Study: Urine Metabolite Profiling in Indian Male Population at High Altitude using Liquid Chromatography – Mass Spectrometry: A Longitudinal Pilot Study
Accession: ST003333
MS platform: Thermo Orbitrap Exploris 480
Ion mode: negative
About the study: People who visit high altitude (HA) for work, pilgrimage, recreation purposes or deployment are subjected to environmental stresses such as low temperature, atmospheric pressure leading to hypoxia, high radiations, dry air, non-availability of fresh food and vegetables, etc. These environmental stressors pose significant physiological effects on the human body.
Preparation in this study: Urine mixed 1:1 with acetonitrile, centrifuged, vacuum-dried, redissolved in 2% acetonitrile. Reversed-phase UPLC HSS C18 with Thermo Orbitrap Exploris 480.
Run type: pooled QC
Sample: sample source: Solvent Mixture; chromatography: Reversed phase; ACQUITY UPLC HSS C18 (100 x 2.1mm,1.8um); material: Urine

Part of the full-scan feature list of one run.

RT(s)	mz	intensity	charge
266	593.0730	4.0e6	-
266	457.1267	3.8e6	-
266	163.0394	3.4e6	-
266	219.1228	2.9e6	-
266	569.1162	2.2e6	-
266	296.0222	1.8e6	-
266	188.0637	1.7e6	-
267	545.1424	1.0e7	-
267	258.0067	5.0e6	-
267	179.0454	3.9e6	-
267	769.1408	3.9e6	-
267	366.0813	3.6e6	-
267	262.0059	2.8e6	-
267	214.9647	2.2e6	-
267	312.0171	2.1e6	-
267	456.9861	2.1e6	-
267	637.1424	2.0e6	-
268	218.9959	8.8e6	-
268	340.9627	8.3e6	1
268	343.1019	6.5e6	1
268	285.1443	5.4e6	-
268	540.0465	4.6e6	-
268	277.0012	4.0e6	-
268	545.0018	3.9e6	1
268	819.0871	3.1e6	-
268	1135.3576	3.0e6	1
268	547.1584	2.9e6	-
268	443.0634	2.6e6	-
268	568.0777	2.4e6	-
268	263.0219	1.8e6	-
268	623.1626	1.8e6	-
269	277.1281	6.3e6	1
269	327.0708	6.0e6	-
269	493.0095	4.4e6	-
269	472.1565	3.3e6	-
269	116.0714	3.2e6	-
269	154.0140	2.6e6	-
269	221.0480	2.5e6	-
269	734.1709	2.3e6	-
269	589.0848	2.0e6	-
269	319.0957	1.9e6	-
269	233.0115	1.9e6	-
270	219.0865	1.5e7	-
270	197.8071	5.4e6	-
270	195.8100	4.3e6	-
270	392.1182	3.7e6	-
270	566.1160	3.6e6	-
270	199.8042	3.5e6	-
270	291.1073	3.2e6	-
270	395.0272	2.7e6	-
270	329.0501	2.5e6	-
270	503.0482	2.0e6	-
272	216.0868	4.5e6	-
272	345.0811	4.3e6	-
272	521.1425	3.1e6	-
272	387.0917	2.4e6	-
272	393.0778	2.1e6	-
273	121.0291	1.1e7	1
273	254.1023	8.6e6	-
273	277.0375	6.9e6	1
273	292.0848	5.8e6	-
273	143.0707	5.7e6	-
273	475.0532	5.4e6	-
273	395.1177	3.8e6	-
273	233.1021	3.0e6	-
274	301.0552	1.6e7	1
274	391.0258	1.4e7	1
274	228.0326	1.1e7	1
274	311.0760	9.6e6	1
274	347.0869	6.7e6	-
274	333.0814	6.4e6	-
274	100.0038	6.4e6	-
274	389.1073	5.9e6	1
274	244.9751	5.3e6	-
274	278.0692	4.2e6	-
274	316.1501	4.0e6	-
274	406.1126	3.9e6	-
274	649.1501	3.8e6	-
274	332.0432	3.2e6	-
274	183.0291	3.0e6	-
274	322.0048	3.0e6	-
274	339.0706	2.9e6	-
274	415.0864	2.0e6	-
274	355.0655	1.7e6	-
275	234.0795	8.4e6	-
275	275.1125	4.9e6	-
275	217.0167	4.7e6	-
275	271.0811	4.2e6	-
275	605.1633	2.8e6	-
275	226.3903	2.5e6	-
275	181.0710	2.0e6	-
276	654.2129	8.7e6	-
276	175.0968	7.4e6	1
276	303.0167	7.4e6	-
276	397.0906	7.2e6	-
276	528.1272	5.4e6	1
276	246.0972	5.2e6	-
276	531.1266	5.0e6	-
276	358.0765	3.9e6	-
276	263.1125	3.3e6	-
